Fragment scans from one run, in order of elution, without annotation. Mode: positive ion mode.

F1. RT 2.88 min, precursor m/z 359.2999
359.302   100
357.249   2
331.018   2
290.253   4
282.139   3

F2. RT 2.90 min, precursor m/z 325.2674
325.272   100
310.307   20
175.113   17
153.129   26
143.090   3
133.083   11
107.966   19
82.072   26

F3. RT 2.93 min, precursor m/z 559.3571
559.358   100
556.296   1
545.422   4
543.381   2
542.430   2
497.251   3
393.217   3
306.147   3
291.082   3
145.064   3
86.096   22

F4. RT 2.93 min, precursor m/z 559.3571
559.356   100
556.169   2
474.331   5
474.306   5
404.357   5
404.218   5
266.070   3
137.057   3
86.093   10

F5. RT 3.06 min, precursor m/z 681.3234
681.331   100
663.321   11
515.277   3
488.065   2
487.797   1
453.220   3

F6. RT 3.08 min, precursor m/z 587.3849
587.390   100
584.697   5
583.627   5
69.034   14

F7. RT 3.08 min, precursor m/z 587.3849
587.390   100
561.089   6
555.251   2
461.281   3
388.231   9
291.235   13

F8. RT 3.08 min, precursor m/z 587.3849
587.389   81
340.146   31
335.213   69
306.175   18
274.129   14
98.105   95
89.059   100
60.056   70

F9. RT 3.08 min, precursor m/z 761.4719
761.480   100
347.842   1
305.244   1
107.083   1

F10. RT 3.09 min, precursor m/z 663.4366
659.996   11
610.536   9
608.385   10
607.397   15
607.320   38
551.325   9
436.246   10
435.229   100
429.289   13
353.227   12
265.146   17
87.044   16
59.047   54
57.035   43

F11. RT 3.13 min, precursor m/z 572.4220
569.993   50
559.474   23
559.441   16
559.118   15
554.512   30
529.439   40
476.395   36
336.216   29
316.013   35
185.118   71
164.156   100
133.088   54
101.066   40

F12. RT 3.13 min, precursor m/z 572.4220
558.453   61
555.563   42
539.297   100
516.330   50
515.522   74
449.313   49
335.192   49
317.171   49
276.119   46
260.137   43
242.285   50
235.160   76
233.186   39
173.102   51

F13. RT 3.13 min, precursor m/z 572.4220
572.426   100
517.351   18
498.409   13
319.183   12
318.192   20
308.292   18
291.190   24
277.105   21
276.127   36
275.144   24
256.094   18
219.095   17
177.168   15
146.146   19

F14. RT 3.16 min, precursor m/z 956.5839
956.594   100
874.720   1
675.467   1
219.175   1
200.120   1
177.124   1

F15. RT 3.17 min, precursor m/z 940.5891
940.591   100
924.739   58
867.545   26
609.349   19
331.276   24
314.238   19
226.230   60

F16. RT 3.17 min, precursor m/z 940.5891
940.598   100
844.612   49
683.366   15
658.449   29
657.464   43
637.405   26
551.312   39
506.673   91
371.127   47
281.250   46

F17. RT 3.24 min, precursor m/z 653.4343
653.436   100
636.480   6
635.512   4
609.480   4
533.368   4
383.285   7
383.233   6
373.251   4
279.184   4
249.173   5
199.105   3
120.090   16
119.085   55
92.028   12

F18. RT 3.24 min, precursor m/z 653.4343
649.350   2
590.471   3
533.332   2
521.366   4
468.361   3
467.367   6
230.121   7
221.131   7
155.104   2
130.083   3
127.040   4
120.091   11
119.085   100
85.100   2

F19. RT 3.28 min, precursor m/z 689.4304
689.438   100
672.435   7
655.498   6
637.362   7
622.367   7
436.242   20
435.229   28
425.245   10
409.387   10
407.284   17
351.214   8
250.173   9
221.080   24
95.050   7

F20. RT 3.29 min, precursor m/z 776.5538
776.562   100
609.409   3
589.414   3
477.346   2
447.116   2
445.136   3
371.094   3
370.042   4
283.267   2
281.053   2
115.070   4
98.079   7
97.074   8
74.098   4

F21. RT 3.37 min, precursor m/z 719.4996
719.505   100
648.117   1
437.242   3
435.240   11

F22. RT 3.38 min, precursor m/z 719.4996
719.507   100
453.243   7
437.231   7
436.455   2
436.243   16
435.515   2
435.236   54
433.516   2
358.358   2
346.235   4
299.259   4
296.302   2
123.115   7
59.058   4

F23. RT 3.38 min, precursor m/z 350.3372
350.342   100
296.159   12
232.114   4
193.134   6
84.080   33

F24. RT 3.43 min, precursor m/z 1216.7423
1212.964   54
1208.910   19
1012.951   25
938.520   27
261.181   41
256.184   68
219.181   77
203.126   48
133.103   36
87.045   100

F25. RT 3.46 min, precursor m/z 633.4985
633.506   100
631.699   2
495.695   2
486.377   1
367.290   2
351.332   1
350.267   2
339.285   1
321.237   1
320.228   2

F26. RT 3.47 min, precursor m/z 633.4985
633.503   100
619.503   1
482.901   2
431.275   1
389.321   2
371.358   2
321.235   6
302.151   1
297.099   2
297.077   2
281.053   2
129.984   1
107.083   1
59.052   3

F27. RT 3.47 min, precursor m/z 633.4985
633.502   100
377.265   12
322.244   9
281.056   13
265.033   12
225.037   12
223.063   10
197.080   10
174.085   10
123.114   17
109.103   10
81.033   11
75.026   9
59.051   17

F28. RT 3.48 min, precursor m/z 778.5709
778.579   100
774.172   1
760.437   1
729.548   1
612.980   1
587.425   1
466.350   1
439.349   2
418.325   2
342.036   2
261.935   1
175.132   1
117.091   2
116.081   1

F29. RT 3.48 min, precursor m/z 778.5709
778.576   100
773.844   1
513.336   6
496.318   2
411.395   1
377.313   2
365.180   1
357.274   3
283.254   1
270.177   2
233.173   1
229.096   2
222.089   2
133.099   1

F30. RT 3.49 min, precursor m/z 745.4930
741.850   100
672.380   35
598.408   40
510.344   20
435.237   58
432.066   56
418.033   45
341.020   13
327.338   54
239.232   62
221.114   45
168.169   38
111.091   35
103.130   60

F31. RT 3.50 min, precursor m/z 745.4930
745.484   100
729.518   18
573.472   9
549.491   12
490.350   10
436.230   9
435.232   60
435.032   11
418.029   11
338.229   11
327.961   13
317.246   12
200.229   13
138.072   18

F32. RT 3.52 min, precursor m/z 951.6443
951.654   100
949.187   1
935.304   1
922.696   1
895.148   1
713.435   1
697.411   1
696.433   3
695.419   5
523.341   1
145.090   3

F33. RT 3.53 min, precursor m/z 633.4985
633.505   100
631.726   1
621.344   2
569.439   2
524.534   2
491.470   1
350.257   1
341.295   2
294.204   2
284.261   4
283.262   2
242.280   2
121.065   3
83.086   1

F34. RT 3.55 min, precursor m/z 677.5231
677.528   100
593.370   16
521.422   12
423.313   12
355.067   20
341.301   11
284.278   19
284.263   37
283.270   59
225.160   17
174.055   10
119.083   34
93.074   11
87.040   18

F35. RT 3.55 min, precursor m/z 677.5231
677.513   61
537.471   16
395.270   18
355.076   21
338.232   15
305.057   18
284.269   27
283.262   100
255.225   21
221.133   15
156.134   15
111.043   27
95.091   24
69.069   54

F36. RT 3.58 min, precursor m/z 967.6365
967.642   100
964.570   2
962.634   1
900.689   2
729.432   4
711.442   4
711.406   4
697.428   3
678.386   1
663.400   3
592.288   4
559.521   3
482.360   2
219.110   1

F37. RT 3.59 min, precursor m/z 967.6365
967.645   100
950.741   4
935.441   3
833.212   3
725.557   5
713.423   4
711.407   15
653.561   5
600.481   6
580.222   3
371.099   3
355.064   5
337.265   7
319.744   9

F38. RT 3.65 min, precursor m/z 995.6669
995.675   100
713.152   1
712.367   3
711.441   3
711.414   4
711.379   6
709.488   1
563.434   3
357.078   3
296.095   3
59.048   4

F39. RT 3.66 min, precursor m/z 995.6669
714.423   4
713.463   3
713.399   12
713.356   8
712.407   44
711.404   100
655.417   3
550.013   3
394.327   4
339.082   3
163.110   4
154.085   4
117.097   3
57.032   3

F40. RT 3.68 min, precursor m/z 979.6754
979.683   100
713.413   1
696.396   3
695.407   7
693.378   1

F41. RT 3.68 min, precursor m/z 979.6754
979.684   100
774.672   1
709.819   1
697.413   1
696.417   3
695.805   1
695.411   16
221.076   1

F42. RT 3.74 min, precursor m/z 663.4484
552.327   6
551.331   9
497.272   6
496.268   34
495.268   100
441.200   2
440.207   10
439.203   44
384.145   3
383.137   12
327.078   7
251.039   2
147.118   3
57.069   26

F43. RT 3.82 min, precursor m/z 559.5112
162.109   100

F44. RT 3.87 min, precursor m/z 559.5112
559.517   100
522.372   1

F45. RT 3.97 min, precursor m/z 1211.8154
1211.811   100
1210.285   50
1157.748   21
1151.472   21
1121.303   18
1114.794   19
1046.187   15
956.606   13

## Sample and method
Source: Antarctic bacteria
Acquired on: Agilent QTOF
Study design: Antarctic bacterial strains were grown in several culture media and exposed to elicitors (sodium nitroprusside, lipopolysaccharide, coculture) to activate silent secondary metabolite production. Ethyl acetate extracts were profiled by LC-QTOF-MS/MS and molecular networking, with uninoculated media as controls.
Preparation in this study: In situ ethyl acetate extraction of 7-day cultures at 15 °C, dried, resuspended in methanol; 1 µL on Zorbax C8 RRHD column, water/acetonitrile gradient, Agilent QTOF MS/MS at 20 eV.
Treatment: untreated control
Medium: SBD
Study: Genomic and metabolomic analysis of Antarctic bacteria revealed culture and elicitation conditions for the production of antimicrobial compounds
